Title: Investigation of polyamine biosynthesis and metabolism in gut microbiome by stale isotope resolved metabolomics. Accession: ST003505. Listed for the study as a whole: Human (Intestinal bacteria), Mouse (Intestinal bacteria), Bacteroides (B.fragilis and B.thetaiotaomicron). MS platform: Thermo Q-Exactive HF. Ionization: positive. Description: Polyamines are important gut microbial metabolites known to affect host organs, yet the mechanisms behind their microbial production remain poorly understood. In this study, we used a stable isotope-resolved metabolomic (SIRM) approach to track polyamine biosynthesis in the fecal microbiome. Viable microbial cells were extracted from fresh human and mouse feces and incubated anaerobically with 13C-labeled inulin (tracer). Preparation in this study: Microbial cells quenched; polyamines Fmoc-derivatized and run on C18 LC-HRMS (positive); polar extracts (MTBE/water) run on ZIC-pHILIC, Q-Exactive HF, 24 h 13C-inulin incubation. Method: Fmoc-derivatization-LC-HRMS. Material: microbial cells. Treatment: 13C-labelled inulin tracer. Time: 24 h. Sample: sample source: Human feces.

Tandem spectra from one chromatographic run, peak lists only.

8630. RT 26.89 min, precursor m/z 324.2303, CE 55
mz 53.9157 abund 65, mz 158.8631 abund 86, mz 165.7935 abund 83, mz 278.9893 abund 100

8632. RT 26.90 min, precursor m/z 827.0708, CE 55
mz 135.1714 abund 83, mz 259.0007 abund 91, mz 491.9183 abund 99, mz 511.9049 abund 86, mz 556.4335 abund 92, mz 610.0724 abund 100

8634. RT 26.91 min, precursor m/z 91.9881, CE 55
mz 61.1716 abund 100, mz 68.3463 abund 100

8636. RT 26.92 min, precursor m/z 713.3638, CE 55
mz 68.9965 abund 96, mz 160.2042 abund 93, mz 425.1046 abund 85, mz 702.6535 abund 100

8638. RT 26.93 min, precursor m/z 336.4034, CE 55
mz 51.1800 abund 77, mz 52.7994 abund 82, mz 53.9528 abund 80, mz 54.2498 abund 74, mz 97.5165 abund 91, mz 115.8293 abund 100, mz 267.3615 abund 93

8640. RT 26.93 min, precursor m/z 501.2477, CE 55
mz 133.8990 abund 100, mz 133.9102 abund 89, mz 285.8785 abund 88, mz 375.8924 abund 98, mz 390.1409 abund 93

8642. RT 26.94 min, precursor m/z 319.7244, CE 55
mz 60.9698 abund 80, mz 92.3226 abund 82, mz 97.4376 abund 92, mz 101.7340 abund 81, mz 103.1545 abund 100, mz 273.0204 abund 93, mz 295.6969 abund 93

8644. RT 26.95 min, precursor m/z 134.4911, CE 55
mz 69.0509 abund 86, mz 76.0692 abund 100, mz 93.0743 abund 85

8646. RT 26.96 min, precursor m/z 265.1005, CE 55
mz 72.0786 abund 78, mz 125.0062 abund 89, mz 130.9744 abund 94, mz 163.1806 abund 100

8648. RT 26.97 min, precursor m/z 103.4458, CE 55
mz 50.0696 abund 74, mz 77.4938 abund 83, mz 81.1539 abund 100

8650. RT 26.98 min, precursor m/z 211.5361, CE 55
mz 50.1225 abund 69, mz 50.9058 abund 76, mz 55.9501 abund 72, mz 62.6364 abund 82, mz 64.6511 abund 78, mz 116.5844 abund 87, mz 128.3748 abund 100, mz 182.4383 abund 98

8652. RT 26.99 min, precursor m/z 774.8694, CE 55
mz 102.9347 abund 79, mz 139.8213 abund 73, mz 190.1685 abund 82, mz 200.9280 abund 74, mz 249.2209 abund 71, mz 354.3613 abund 73, mz 366.2278 abund 100, mz 506.1236 abund 93, mz 631.0554 abund 83

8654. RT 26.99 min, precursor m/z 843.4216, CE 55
mz 111.9286 abund 94, mz 117.9490 abund 95, mz 167.0418 abund 86, mz 178.0168 abund 95, mz 332.3476 abund 100

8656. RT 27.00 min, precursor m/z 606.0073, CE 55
mz 56.2485 abund 74, mz 57.3228 abund 61, mz 65.2970 abund 70, mz 91.7399 abund 94, mz 315.1711 abund 87, mz 381.1952 abund 100, mz 539.8712 abund 100

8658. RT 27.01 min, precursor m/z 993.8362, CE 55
mz 92.8611 abund 71, mz 99.8613 abund 70, mz 144.8400 abund 76, mz 198.1606 abund 90, mz 907.1099 abund 100, mz 923.8240 abund 79

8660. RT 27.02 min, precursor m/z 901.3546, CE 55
mz 73.0734 abund 88, mz 141.8858 abund 100, mz 282.1607 abund 91, mz 353.7555 abund 89, mz 463.2800 abund 99

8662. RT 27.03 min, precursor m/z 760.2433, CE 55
mz 111.0339 abund 98, mz 199.8754 abund 87, mz 327.1768 abund 100, mz 670.9009 abund 95

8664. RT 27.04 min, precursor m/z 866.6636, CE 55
mz 84.9811 abund 67, mz 105.0705 abund 76, mz 107.0883 abund 77, mz 115.0360 abund 71, mz 205.1423 abund 68, mz 231.9955 abund 78, mz 257.8725 abund 83, mz 710.2797 abund 100

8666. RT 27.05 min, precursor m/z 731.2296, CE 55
mz 56.9549 abund 62, mz 71.9875 abund 77, mz 232.2186 abund 91, mz 241.8719 abund 83, mz 372.1492 abund 100, mz 455.2489 abund 94, mz 530.9975 abund 91

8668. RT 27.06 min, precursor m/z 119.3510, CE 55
mz 51.3439 abund 90, mz 59.5038 abund 93, mz 67.7322 abund 100, mz 97.8578 abund 98, mz 102.8111 abund 94

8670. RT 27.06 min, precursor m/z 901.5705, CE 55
mz 159.8142 abund 75, mz 193.7800 abund 80, mz 194.2388 abund 89, mz 314.2289 abund 80, mz 573.2826 abund 90, mz 845.7507 abund 100

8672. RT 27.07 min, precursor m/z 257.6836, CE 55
mz 70.4093 abund 88, mz 92.2959 abund 86, mz 119.3072 abund 100, mz 125.6759 abund 93, mz 146.4341 abund 85, mz 189.6378 abund 90, mz 228.7453 abund 83

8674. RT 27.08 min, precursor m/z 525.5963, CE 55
mz 56.3105 abund 68, mz 74.6485 abund 83, mz 75.4608 abund 77, mz 94.6764 abund 74, mz 97.5153 abund 78, mz 225.4129 abund 80, mz 329.8446 abund 100, mz 375.7803 abund 90, mz 443.2288 abund 81

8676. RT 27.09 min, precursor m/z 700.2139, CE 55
mz 122.0800 abund 69, mz 123.1212 abund 75, mz 141.9079 abund 68, mz 274.8392 abund 86, mz 659.4568 abund 100

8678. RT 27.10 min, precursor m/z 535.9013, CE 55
mz 68.9214 abund 100, mz 68.9256 abund 76, mz 91.9834 abund 97, mz 187.1553 abund 92, mz 390.0642 abund 100, mz 449.2576 abund 97

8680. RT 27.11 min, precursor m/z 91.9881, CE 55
mz 50.7822 abund 69, mz 51.9150 abund 71, mz 52.8175 abund 73, mz 56.3957 abund 72, mz 74.9838 abund 100

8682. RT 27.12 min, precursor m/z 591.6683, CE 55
mz 61.0381 abund 78, mz 138.8195 abund 83, mz 141.8841 abund 85, mz 159.0696 abund 80, mz 454.4429 abund 100

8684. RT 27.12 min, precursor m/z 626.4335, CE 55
mz 57.0507 abund 60, mz 102.1198 abund 66, mz 151.1079 abund 100, mz 165.2076 abund 69, mz 324.7410 abund 71, mz 556.5247 abund 74, mz 562.6743 abund 66

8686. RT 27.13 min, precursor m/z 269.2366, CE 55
mz 93.5915 abund 89, mz 136.2194 abund 79, mz 207.8464 abund 100

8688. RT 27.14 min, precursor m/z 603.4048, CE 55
mz 84.9000 abund 83, mz 111.1239 abund 100, mz 159.0933 abund 90, mz 168.0520 abund 84, mz 172.8589 abund 97, mz 238.9439 abund 91, mz 529.0200 abund 99

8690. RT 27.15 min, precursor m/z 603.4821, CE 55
mz 62.0650 abund 69, mz 95.0709 abund 76, mz 246.1847 abund 93, mz 594.8491 abund 100, mz 600.4033 abund 92

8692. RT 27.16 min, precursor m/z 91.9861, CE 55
mz 50.8631 abund 90, mz 52.7263 abund 86, mz 62.9685 abund 100, mz 66.1438 abund 95, mz 84.6884 abund 94

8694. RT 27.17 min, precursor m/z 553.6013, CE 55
mz 59.0098 abund 79, mz 89.9819 abund 87, mz 312.7833 abund 93, mz 331.0014 abund 76, mz 380.8012 abund 100, mz 398.0294 abund 79

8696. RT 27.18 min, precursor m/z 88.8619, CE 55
mz 57.3960 abund 85, mz 58.7878 abund 78, mz 63.3480 abund 100, mz 63.3514 abund 87

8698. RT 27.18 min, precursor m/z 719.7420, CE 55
mz 61.4345 abund 74, mz 64.8672 abund 100, mz 74.6634 abund 79, mz 150.3905 abund 95, mz 214.9835 abund 81, mz 217.1985 abund 86

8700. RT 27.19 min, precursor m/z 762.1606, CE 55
mz 57.4652 abund 75, mz 60.3197 abund 66, mz 68.7870 abund 64, mz 77.8055 abund 66, mz 82.8494 abund 78, mz 95.2551 abund 92, mz 117.0623 abund 76, mz 159.9922 abund 88, mz 274.3843 abund 70, mz 725.0051 abund 100

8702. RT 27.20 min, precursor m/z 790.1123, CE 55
mz 132.0400 abund 96, mz 169.0499 abund 96, mz 224.7434 abund 98, mz 344.1591 abund 100, mz 385.2467 abund 98, mz 679.6728 abund 98

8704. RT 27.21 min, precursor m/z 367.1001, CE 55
mz 96.9567 abund 96, mz 193.0070 abund 87, mz 206.1813 abund 98, mz 213.9966 abund 100, mz 257.0743 abund 84, mz 286.1582 abund 92

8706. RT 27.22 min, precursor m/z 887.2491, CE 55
mz 63.9599 abund 80, mz 78.0168 abund 87, mz 337.9940 abund 87, mz 396.7353 abund 92, mz 425.0815 abund 100, mz 593.0587 abund 97

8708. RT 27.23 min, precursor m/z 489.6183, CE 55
mz 51.4530 abund 75, mz 55.7933 abund 94, mz 66.1397 abund 90, mz 90.6298 abund 86, mz 116.3802 abund 95, mz 140.6541 abund 96, mz 207.9866 abund 90, mz 281.8269 abund 100, mz 405.7776 abund 92

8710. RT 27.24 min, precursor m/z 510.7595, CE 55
mz 50.9232 abund 63, mz 132.9971 abund 91, mz 162.8608 abund 84, mz 285.0085 abund 100

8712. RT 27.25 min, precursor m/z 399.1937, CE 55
mz 60.4801 abund 97, mz 63.4456 abund 89, mz 67.8274 abund 88, mz 68.2774 abund 83, mz 71.8868 abund 87, mz 74.2824 abund 94, mz 120.3949 abund 99, mz 297.8311 abund 100

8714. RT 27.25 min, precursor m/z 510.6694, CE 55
mz 55.6946 abund 82, mz 87.1915 abund 85, mz 106.8666 abund 81, mz 122.5047 abund 95, mz 146.8884 abund 100, mz 372.4861 abund 98, mz 375.2329 abund 97

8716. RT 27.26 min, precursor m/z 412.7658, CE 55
mz 51.5172 abund 80, mz 63.9720 abund 93, mz 66.6819 abund 78, mz 67.4222 abund 88, mz 112.5648 abund 98, mz 187.2725 abund 100

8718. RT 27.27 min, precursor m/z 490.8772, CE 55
mz 76.9956 abund 86, mz 182.9639 abund 100, mz 237.7480 abund 93, mz 251.0440 abund 93, mz 283.1104 abund 96, mz 408.9290 abund 89

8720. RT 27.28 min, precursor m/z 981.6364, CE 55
mz 75.8859 abund 73, mz 178.1381 abund 70, mz 235.0181 abund 76, mz 296.2651 abund 72, mz 315.7523 abund 72, mz 327.3105 abund 100, mz 942.2294 abund 81

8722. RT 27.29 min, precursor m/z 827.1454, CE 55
mz 73.9568 abund 67, mz 294.2180 abund 92, mz 336.7268 abund 95, mz 686.8247 abund 100

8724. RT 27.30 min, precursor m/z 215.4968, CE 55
mz 85.9071 abund 92, mz 106.0911 abund 94, mz 114.5807 abund 85, mz 129.4036 abund 100

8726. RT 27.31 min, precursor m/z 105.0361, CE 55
mz 84.1629 abund 81, mz 96.2773 abund 100

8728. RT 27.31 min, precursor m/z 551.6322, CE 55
mz 51.3636 abund 80, mz 64.5607 abund 91, mz 74.5497 abund 83, mz 192.4225 abund 100, mz 262.1372 abund 100, mz 325.0847 abund 95

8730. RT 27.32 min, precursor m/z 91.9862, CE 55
mz 51.2314 abund 100, mz 53.7268 abund 84, mz 54.1720 abund 76, mz 54.5246 abund 75, mz 56.7180 abund 79, mz 61.5080 abund 83, mz 62.1828 abund 97, mz 67.6176 abund 87, mz 70.4721 abund 76, mz 81.2311 abund 93, mz 81.3136 abund 90

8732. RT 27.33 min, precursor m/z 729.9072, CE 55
mz 64.4331 abund 87, mz 70.6762 abund 77, mz 141.7173 abund 85, mz 240.8946 abund 99, mz 250.2255 abund 100, mz 325.2018 abund 88

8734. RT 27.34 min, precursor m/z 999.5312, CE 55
mz 135.9574 abund 79, mz 190.1073 abund 86, mz 566.0455 abund 100, mz 687.9331 abund 95, mz 698.8749 abund 93

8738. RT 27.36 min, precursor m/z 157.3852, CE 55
mz 53.2500 abund 79, mz 56.0327 abund 65, mz 57.1858 abund 75, mz 81.7769 abund 76, mz 83.0887 abund 74, mz 90.0889 abund 71, mz 135.6054 abund 100

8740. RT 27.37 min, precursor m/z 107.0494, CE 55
mz 63.7790 abund 81, mz 65.6729 abund 85, mz 72.0871 abund 100, mz 75.5383 abund 81, mz 78.2042 abund 89

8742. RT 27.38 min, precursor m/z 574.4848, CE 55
mz 57.4712 abund 80, mz 107.5942 abund 93, mz 137.3699 abund 100, mz 140.0875 abund 99, mz 142.5205 abund 86, mz 147.9086 abund 99, mz 182.6275 abund 84, mz 281.1248 abund 90

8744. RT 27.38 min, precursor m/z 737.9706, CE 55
mz 67.7909 abund 88, mz 79.4633 abund 80, mz 82.8378 abund 83, mz 83.4378 abund 86, mz 93.2310 abund 100, mz 184.3752 abund 96, mz 193.3220 abund 89, mz 253.4840 abund 98, mz 392.7478 abund 99

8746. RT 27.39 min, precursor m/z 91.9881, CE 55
mz 55.7768 abund 83, mz 57.7320 abund 87, mz 65.4543 abund 73, mz 75.0393 abund 80, mz 79.8571 abund 100

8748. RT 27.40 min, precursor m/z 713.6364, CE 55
mz 80.0381 abund 88, mz 82.0670 abund 97, mz 87.9945 abund 82, mz 180.7928 abund 100, mz 187.7938 abund 76, mz 329.1411 abund 87

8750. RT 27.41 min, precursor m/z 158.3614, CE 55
mz 53.9370 abund 92, mz 65.1521 abund 92, mz 68.2021 abund 100, mz 80.6016 abund 85, mz 81.9639 abund 92

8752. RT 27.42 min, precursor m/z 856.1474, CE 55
mz 67.0208 abund 74, mz 280.0288 abund 80, mz 587.8308 abund 100, mz 688.3550 abund 98

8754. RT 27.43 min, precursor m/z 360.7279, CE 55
mz 54.3985 abund 79, mz 99.4103 abund 91, mz 115.0721 abund 92, mz 137.3223 abund 95, mz 147.7113 abund 88, mz 185.7572 abund 100, mz 238.2584 abund 97

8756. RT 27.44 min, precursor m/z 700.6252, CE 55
mz 66.0542 abund 74, mz 114.9751 abund 83, mz 159.0342 abund 92, mz 187.9277 abund 94, mz 242.7660 abund 100, mz 455.4585 abund 87

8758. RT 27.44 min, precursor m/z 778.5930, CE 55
mz 64.8401 abund 82, mz 73.9315 abund 74, mz 79.4625 abund 92, mz 166.9147 abund 83, mz 167.1780 abund 100

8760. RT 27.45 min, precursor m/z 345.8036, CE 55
mz 89.8764 abund 91, mz 102.1389 abund 87, mz 232.8693 abund 99, mz 244.1722 abund 96, mz 254.8798 abund 91, mz 328.0074 abund 100

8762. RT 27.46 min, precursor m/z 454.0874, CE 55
mz 153.9220 abund 88, mz 195.0401 abund 100, mz 195.1273 abund 90, mz 208.8636 abund 85, mz 231.1800 abund 81, mz 353.9561 abund 83

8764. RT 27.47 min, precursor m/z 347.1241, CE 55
mz 53.5253 abund 82, mz 56.2145 abund 83, mz 58.2757 abund 87, mz 60.0437 abund 82, mz 63.8495 abund 80, mz 66.8233 abund 100, mz 99.7321 abund 88, mz 100.9402 abund 99, mz 110.1300 abund 87

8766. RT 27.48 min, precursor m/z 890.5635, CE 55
mz 74.3014 abund 84, mz 92.2820 abund 100, mz 96.6871 abund 76, mz 120.7937 abund 91, mz 122.2296 abund 90, mz 165.7610 abund 93, mz 205.2319 abund 82, mz 331.4940 abund 85, mz 410.9519 abund 86, mz 457.7280 abund 96

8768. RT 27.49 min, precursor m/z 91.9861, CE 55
mz 76.0166 abund 100

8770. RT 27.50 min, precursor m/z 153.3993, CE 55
mz 54.1386 abund 80, mz 69.7836 abund 79, mz 75.3144 abund 90, mz 110.3675 abund 97, mz 115.5811 abund 87, mz 129.2175 abund 100

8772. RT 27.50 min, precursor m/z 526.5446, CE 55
mz 51.8502 abund 84, mz 54.8403 abund 79, mz 77.4208 abund 83, mz 79.8006 abund 91, mz 135.7368 abund 87, mz 207.3790 abund 92, mz 341.0202 abund 100

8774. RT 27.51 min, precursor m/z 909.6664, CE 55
mz 105.0757 abund 68, mz 231.9353 abund 100, mz 385.1975 abund 75, mz 877.7180 abund 94

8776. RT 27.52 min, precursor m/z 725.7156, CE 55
mz 54.4091 abund 75, mz 64.0132 abund 99, mz 103.5090 abund 87, mz 124.4103 abund 79, mz 127.2800 abund 90, mz 159.9570 abund 95, mz 170.6984 abund 81, mz 172.5201 abund 92, mz 217.5821 abund 100

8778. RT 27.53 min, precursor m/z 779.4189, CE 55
mz 85.9721 abund 79, mz 258.8897 abund 83, mz 453.8808 abund 83, mz 644.9271 abund 100

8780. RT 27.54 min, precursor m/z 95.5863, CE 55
mz 50.8256 abund 81, mz 71.0530 abund 88, mz 75.9332 abund 95, mz 86.9310 abund 100

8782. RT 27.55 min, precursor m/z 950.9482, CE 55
mz 109.0044 abund 72, mz 122.9547 abund 77, mz 124.9707 abund 76, mz 155.0177 abund 67, mz 216.9986 abund 74, mz 531.5432 abund 92, mz 539.4411 abund 83, mz 612.6160 abund 92, mz 623.8248 abund 100

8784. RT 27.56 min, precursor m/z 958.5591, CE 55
mz 73.0539 abund 86, mz 88.9433 abund 79, mz 185.0627 abund 78, mz 414.0037 abund 86, mz 436.5304 abund 100, mz 603.5222 abund 100

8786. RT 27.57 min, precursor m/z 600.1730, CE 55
mz 155.0761 abund 81, mz 187.2187 abund 100, mz 210.0844 abund 94, mz 422.0020 abund 92, mz 564.5665 abund 100, mz 591.5785 abund 94

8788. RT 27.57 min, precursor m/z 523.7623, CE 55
mz 67.2012 abund 73, mz 67.3846 abund 70, mz 138.1833 abund 89, mz 155.4171 abund 85, mz 157.5225 abund 97, mz 182.3387 abund 97, mz 451.5510 abund 100

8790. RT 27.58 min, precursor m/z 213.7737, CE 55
mz 51.1664 abund 74, mz 53.8285 abund 81, mz 67.7005 abund 82, mz 86.6127 abund 90, mz 87.8268 abund 100, mz 165.3828 abund 98

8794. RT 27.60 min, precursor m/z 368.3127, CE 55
mz 60.0475 abund 73, mz 69.8838 abund 84, mz 142.1685 abund 100, mz 166.8590 abund 100, mz 191.1687 abund 96

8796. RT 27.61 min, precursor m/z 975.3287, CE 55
mz 90.8939 abund 77, mz 326.3501 abund 92, mz 540.0339 abund 92, mz 563.2599 abund 97, mz 631.8987 abund 100

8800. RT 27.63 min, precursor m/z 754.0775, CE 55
mz 59.4052 abund 57, mz 60.8107 abund 65, mz 63.2122 abund 55, mz 64.8557 abund 60, mz 67.6028 abund 59, mz 70.7169 abund 68, mz 74.7956 abund 69, mz 75.4615 abund 69, mz 85.0881 abund 64, mz 94.1482 abund 69, mz 128.2828 abund 74, mz 136.5459 abund 86, mz 190.4114 abund 67, mz 684.5058 abund 100

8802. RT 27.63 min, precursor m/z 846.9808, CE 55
mz 74.8895 abund 83, mz 78.0852 abund 81, mz 78.8827 abund 76, mz 79.0497 abund 70, mz 81.0248 abund 75, mz 150.1483 abund 86, mz 277.1431 abund 82, mz 603.2375 abund 100

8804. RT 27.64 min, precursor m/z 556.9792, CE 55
mz 58.2183 abund 90, mz 58.6342 abund 79, mz 59.1067 abund 100, mz 110.5910 abund 82, mz 121.8231 abund 90, mz 150.4112 abund 91, mz 168.0022 abund 87, mz 184.4627 abund 96, mz 394.1054 abund 95

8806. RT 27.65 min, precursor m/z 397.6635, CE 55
mz 58.6995 abund 84, mz 95.7526 abund 99, mz 133.0847 abund 100, mz 133.1512 abund 92, mz 188.3097 abund 85

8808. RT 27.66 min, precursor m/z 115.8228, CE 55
mz 51.0982 abund 100, mz 60.5373 abund 95, mz 67.1402 abund 96

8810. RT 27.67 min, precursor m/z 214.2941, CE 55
mz 65.6048 abund 82, mz 88.1156 abund 84, mz 94.1615 abund 89, mz 100.6146 abund 87, mz 129.1759 abund 100, mz 193.3760 abund 89

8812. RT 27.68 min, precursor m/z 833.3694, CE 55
mz 122.4964 abund 77, mz 135.3624 abund 88, mz 346.0956 abund 92, mz 354.0899 abund 100

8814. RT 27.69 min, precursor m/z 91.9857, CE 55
mz 53.5121 abund 96, mz 58.9674 abund 85, mz 64.1831 abund 91, mz 65.1125 abund 100, mz 82.2263 abund 93, mz 85.8639 abund 80

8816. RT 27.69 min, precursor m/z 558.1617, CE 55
mz 69.0905 abund 70, mz 380.9023 abund 82, mz 437.0073 abund 100, mz 443.1417 abund 88, mz 472.1879 abund 84
